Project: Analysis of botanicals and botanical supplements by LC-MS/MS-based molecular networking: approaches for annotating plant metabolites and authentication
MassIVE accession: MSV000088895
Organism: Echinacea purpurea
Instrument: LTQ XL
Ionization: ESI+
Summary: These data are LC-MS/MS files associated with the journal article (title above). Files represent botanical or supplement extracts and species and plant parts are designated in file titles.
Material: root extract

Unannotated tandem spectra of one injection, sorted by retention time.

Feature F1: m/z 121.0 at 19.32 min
Mass	Int. (%)
79.0	9
92.8	100
105.0	28
120.9	40

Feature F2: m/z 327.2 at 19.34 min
Mass	Int. (%)
98.9	37
99.9	5
117.0	6
133.1	6
136.9	10
153.1	4
157.0	4
176.3	4
183.1	5
188.8	5
192.9	4
197.0	6
203.0	3
213.1	4
215.0	17
217.2	6
225.1	8
233.0	15
239.2	6
242.2	4
249.0	9
251.1	5
253.2	14
255.0	3
266.1	41
267.1	8
269.2	9
281.2	13
282.3	38
284.4	21
285.7	6
291.1	29
295.4	4
309.2	100
310.8	3
327.3	17

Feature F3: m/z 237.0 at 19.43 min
Mass	Int. (%)
96.8	4
108.9	9
121.0	8
122.9	13
134.8	7
137.0	9
139.0	10
149.0	3
151.0	4
153.0	4
159.2	10
161.1	6
163.0	12
173.2	7
175.0	5
177.1	34
179.0	54
181.0	9
191.1	23
193.0	7
194.3	5
195.0	12
196.0	23
201.1	23
209.0	23
216.5	5
218.0	3
219.1	100
222.0	6
237.2	9

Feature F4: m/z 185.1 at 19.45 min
Mass	Int. (%)
80.9	4
97.0	10
107.1	4
111.0	7
121.0	30
122.9	9
125.0	12
127.0	13
128.9	4
139.1	83
140.8	7
143.1	11
143.9	4
148.9	11
157.0	32
164.0	4
167.0	100
170.0	35
185.0	7

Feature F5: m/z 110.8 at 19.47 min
Mass	Int. (%)
54.9	3
68.8	39
82.2	4
82.9	20
90.2	100
93.0	20
99.3	7
110.9	25

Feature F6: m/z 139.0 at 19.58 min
Mass	Int. (%)
68.9	3
80.8	8
82.9	4
93.0	10
94.9	21
96.9	51
97.9	12
111.0	29
120.9	100
139.0	22

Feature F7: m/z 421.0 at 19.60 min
Mass	Int. (%)
123.0	5
139.0	5
159.0	6
166.8	7
178.8	7
209.0	6
228.9	5
233.2	5
251.1	5
265.0	6
273.1	6
274.8	8
277.0	17
281.4	5
291.0	11
303.3	10
305.1	6
308.3	5
317.5	7
319.2	6
321.1	5
327.6	6
333.3	18
341.2	9
345.0	5
347.4	5
359.4	7
361.3	27
363.2	52
375.3	20
377.4	15
385.1	12
393.4	5
402.2	10
403.2	100
412.5	7

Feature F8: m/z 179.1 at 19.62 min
Mass	Int. (%)
94.9	3
105.0	4
109.0	6
118.8	7
121.0	20
122.9	10
132.9	7
135.0	6
136.9	100
137.9	17
151.0	14
161.0	66
179.1	4

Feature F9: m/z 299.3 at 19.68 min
Mass	Int. (%)
97.0	4
98.3	4
99.0	28
100.0	10
110.8	4
113.1	11
123.1	9
161.0	4
169.1	6
173.1	4
177.1	4
178.0	5
186.7	14
190.2	11
200.1	6
201.1	4
211.0	6
221.4	5
225.1	6
238.1	24
239.1	19
241.2	6
243.0	5
245.2	9
253.2	17
254.1	31
255.1	5
256.2	4
257.1	7
258.0	7
263.2	8
268.2	100
270.8	8
281.1	82
282.4	33
299.4	8

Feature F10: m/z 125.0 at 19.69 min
Mass	Int. (%)
68.9	6
78.8	4
80.9	10
82.8	20
96.9	69
106.9	100
125.0	18

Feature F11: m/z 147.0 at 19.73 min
Mass	Int. (%)
90.8	6
104.9	20
105.8	100
119.0	81
128.8	12
134.6	4
147.0	15

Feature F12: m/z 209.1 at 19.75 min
Mass	Int. (%)
93.0	7
95.0	5
106.9	9
109.0	7
110.9	5
113.0	8
120.9	7
123.0	9
125.0	24
133.0	5
134.9	19
137.1	10
138.9	8
146.9	4
149.0	31
151.0	21
152.9	78
163.0	20
167.0	44
167.9	16
173.0	10
177.1	3
180.5	5
181.1	21
191.0	100
193.1	6
194.2	8
209.1	8

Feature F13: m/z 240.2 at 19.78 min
Mass	Int. (%)
80.9	11
82.9	9
84.9	10
94.9	68
96.9	4
109.0	100
123.1	17
135.1	4
153.4	6
165.0	9
182.9	90
184.2	7
194.1	14
199.0	7
211.1	6
212.1	7
222.1	20
240.2	48

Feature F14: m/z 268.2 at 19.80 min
Mass	Int. (%)
80.9	22
82.9	5
84.9	10
94.9	52
96.9	11
99.0	4
108.9	39
111.0	13
123.0	22
136.9	31
150.8	9
168.9	4
172.2	10
193.2	6
204.1	4
208.0	7
209.0	7
210.1	24
211.2	41
212.0	5
222.1	6
223.0	4
225.0	9
226.3	14
227.0	20
232.1	6
240.1	8
250.1	100
253.0	12
268.3	66

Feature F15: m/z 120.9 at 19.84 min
Mass	Int. (%)
78.8	7
92.9	100
104.9	34
121.0	44

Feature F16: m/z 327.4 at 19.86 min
Mass	Int. (%)
99.0	19
111.1	7
123.0	12
124.8	6
133.0	13
137.0	12
153.1	7
154.5	5
175.1	6
178.9	9
197.0	6
211.2	9
214.9	5
223.0	7
225.1	5
237.1	6
239.1	12
246.7	6
249.3	6
251.2	10
253.1	18
254.9	6
265.7	6
266.6	31
269.1	19
271.0	6
273.3	5
277.3	7
281.2	19
282.2	38
283.1	9
291.2	20
296.4	27
298.8	9
309.2	100
327.1	10

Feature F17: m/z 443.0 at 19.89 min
Mass	Int. (%)
159.0	10
223.0	12
227.1	26
228.9	15
237.1	29
251.2	34
255.1	36
265.0	16
277.2	10
282.2	11
283.1	35
284.4	25
302.2	20
313.1	22
323.8	18
338.3	11
350.8	11
354.3	14
355.3	22
361.4	13
362.5	15
369.2	23
371.3	14
380.7	16
382.4	33
383.4	29
385.3	12
387.4	18
398.5	18
399.4	13
401.4	19
407.3	34
411.3	18
424.0	79
425.3	100
434.0	16

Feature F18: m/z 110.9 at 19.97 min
Mass	Int. (%)
54.8	3
68.8	27
83.0	17
90.2	100
91.0	5
92.9	18
99.2	10
110.9	15

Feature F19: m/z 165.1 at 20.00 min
Mass	Int. (%)
56.8	3
68.9	3
80.9	5
92.9	5
94.9	11
105.0	5
107.0	34
108.9	42
119.0	14
121.0	23
123.0	100
123.9	6
133.0	4
137.0	46
147.0	84
165.0	11

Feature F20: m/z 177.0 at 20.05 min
Mass	Int. (%)
81.0	4
88.9	4
94.9	5
107.0	14
117.0	5
119.0	10
121.0	27
130.9	3
132.9	7
134.9	34
145.0	28
149.0	32
159.0	100
162.0	4
177.0	11

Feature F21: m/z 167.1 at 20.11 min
Mass	Int. (%)
94.8	16
97.0	5
107.0	37
108.9	29
111.0	20
121.0	51
122.9	45
124.9	36
125.9	19
134.9	3
139.0	43
149.0	100
167.0	10

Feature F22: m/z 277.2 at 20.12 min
Mass	Int. (%)
121.1	3
139.0	6
148.9	3
176.9	4
189.1	4
203.1	5
217.1	6
219.2	14
221.1	9
231.2	8
233.2	5
235.1	100
241.1	3
247.4	4
259.2	49

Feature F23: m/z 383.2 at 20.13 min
Mass	Int. (%)
108.9	12
121.8	8
136.8	14
143.1	8
146.9	9
154.9	31
165.1	16
177.1	13
179.0	10
189.1	11
200.9	9
209.0	22
213.2	9
240.2	7
241.0	9
251.0	8
253.1	24
265.4	24
273.3	8
287.2	8
293.2	10
295.2	24
299.2	8
302.7	15
309.3	24
311.0	12
313.5	15
321.4	15
323.2	34
325.2	38
335.1	8
337.3	23
338.5	8
342.0	14
346.9	16
365.2	100

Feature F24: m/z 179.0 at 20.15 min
Mass	Int. (%)
94.9	4
106.9	4
108.9	9
119.0	7
121.0	28
123.0	14
132.9	11
135.0	6
136.9	100
137.9	21
151.0	17
160.9	59
179.0	5

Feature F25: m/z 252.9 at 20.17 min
Mass	Int. (%)
121.1	4
123.0	12
125.0	9
132.9	5
134.9	4
136.9	14
148.9	4
151.1	7
153.0	4
156.9	5
163.0	5
165.0	5
168.9	8
175.0	12
177.2	9
179.1	11
181.0	5
189.2	4
191.0	6
192.1	6
193.1	12
193.9	5
195.1	19
196.1	8
206.2	7
207.1	21
210.1	4
210.9	17
211.9	11
216.4	9
217.2	42
224.5	3
225.2	8
232.5	4
234.2	29
235.2	100

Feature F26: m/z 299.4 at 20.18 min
Mass	Int. (%)
98.9	28
100.1	6
169.1	6
178.9	5
183.1	9
187.1	10
189.9	10
191.1	6
195.1	6
197.1	8
199.1	7
200.4	5
211.1	9
213.2	9
225.1	18
227.1	5
228.2	5
229.3	5
235.1	10
237.3	6
238.1	34
239.1	7
241.0	26
242.7	7
253.1	8
254.3	57
257.3	11
258.1	15
263.2	33
267.3	6
268.4	93
271.2	11
281.2	100
282.2	29
283.0	7
299.3	6

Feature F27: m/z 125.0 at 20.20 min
Mass	Int. (%)
68.8	3
80.9	6
82.9	11
96.8	53
106.9	100
124.9	10

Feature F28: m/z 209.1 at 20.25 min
Mass	Int. (%)
82.9	6
94.9	3
96.9	4
107.0	8
107.8	4
109.0	7
110.9	8
113.0	7
121.0	19
122.9	10
125.0	7
133.0	8
135.0	33
136.9	8
149.0	31
151.0	30
153.0	46
163.1	32
165.1	5
167.0	22
168.0	16
173.1	6
177.1	7
181.2	19
191.0	93
193.1	100
194.0	9
200.6	4
209.1	24

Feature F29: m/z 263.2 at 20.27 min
Mass	Int. (%)
104.6	5
109.0	7
121.1	6
123.0	10
137.2	3
149.1	5
151.1	5
167.1	5
189.1	4
191.1	4
203.1	12
205.0	33
207.2	9
217.1	11
221.2	6
227.1	13
234.2	3
245.1	100

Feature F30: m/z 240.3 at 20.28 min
Mass	Int. (%)
80.9	14
83.0	18
84.9	11
95.0	60
96.9	6
98.8	8
109.0	100
120.0	4
122.2	8
123.0	17
140.1	4
165.1	13
169.1	5
180.1	7
183.0	80
194.2	13
195.2	10
198.1	5
199.1	10
204.3	14
208.4	5
211.4	10
212.1	6
219.1	4
222.0	31
222.9	5
226.4	5
231.5	4
240.2	97

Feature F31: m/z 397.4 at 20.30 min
Mass	Int. (%)
121.0	6
123.1	5
133.0	5
135.1	10
147.1	16
149.0	11
161.0	18
163.1	7
175.0	11
189.1	17
191.1	5
201.2	6
203.2	16
209.1	7
215.0	10
217.0	8
221.1	5
229.1	7
243.2	26
257.2	21
261.2	11
267.1	7
271.3	7
275.2	6
285.3	8
287.3	16
309.2	6
315.2	11
323.2	8
339.3	10
341.4	8
351.2	14
361.3	8
368.0	5
379.2	100
388.6	5

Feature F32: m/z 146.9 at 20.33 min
Mass	Int. (%)
105.0	25
105.8	100
119.0	61
129.0	8
147.0	14

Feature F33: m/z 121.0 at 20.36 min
Mass	Int. (%)
78.8	15
92.9	100
104.9	42
120.9	48

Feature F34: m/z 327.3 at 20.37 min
Mass	Int. (%)
99.0	5
123.0	13
132.9	9
136.9	10
138.9	6
152.8	4
167.1	5
169.1	5
193.2	9
197.1	8
198.9	10
201.2	5
203.2	6
209.2	5
211.1	5
215.1	10
217.3	7
226.3	5
233.1	8
235.0	5
239.2	7
250.9	30
252.9	14
263.3	8
266.2	21
267.2	8
269.2	10
281.1	20
282.3	21
283.2	19
286.0	6
291.2	13
295.2	5
296.3	5
299.5	12
309.2	100

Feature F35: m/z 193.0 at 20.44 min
Mass	Int. (%)
56.9	3
94.9	4
107.0	5
109.0	28
118.9	7
121.0	6
123.0	16
133.0	18
134.9	28
136.8	88
147.1	18
149.0	4
151.0	49
151.8	4
160.9	3
165.0	19
175.1	100

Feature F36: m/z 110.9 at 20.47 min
Mass	Int. (%)
68.9	26
82.9	17
90.3	100
91.0	3
92.9	21
99.3	12
111.0	22

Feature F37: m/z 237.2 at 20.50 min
Mass	Int. (%)
95.0	4
109.0	8
110.8	6
113.0	4
121.0	7
123.0	8
135.0	4
136.9	4
159.2	4
161.0	7
163.1	8
175.0	11
177.1	45
178.9	19
181.1	6
191.0	11
193.1	6
195.1	11
195.9	8
201.1	18
209.0	49
219.1	100

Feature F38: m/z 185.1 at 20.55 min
Mass	Int. (%)
80.9	5
83.0	3
84.8	3
96.9	12
109.1	7
110.9	11
112.9	7
115.0	4
121.0	29
123.0	5
124.9	19
127.0	16
131.0	5
139.1	87
141.0	9
143.0	9
143.9	5
148.5	14
149.1	40
155.0	3
156.2	3
157.1	52
166.9	100
169.9	23
185.0	7

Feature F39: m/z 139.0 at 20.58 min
Mass	Int. (%)
68.9	8
80.9	7
92.9	10
94.9	25
96.9	46
97.8	7
110.9	23
120.9	100
139.0	19

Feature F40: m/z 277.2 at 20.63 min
Mass	Int. (%)
123.0	3
158.9	4
160.9	3
163.1	5
189.1	6
203.1	4
217.1	4
218.9	14
231.0	6
235.0	100
236.1	5
241.1	5
259.2	28
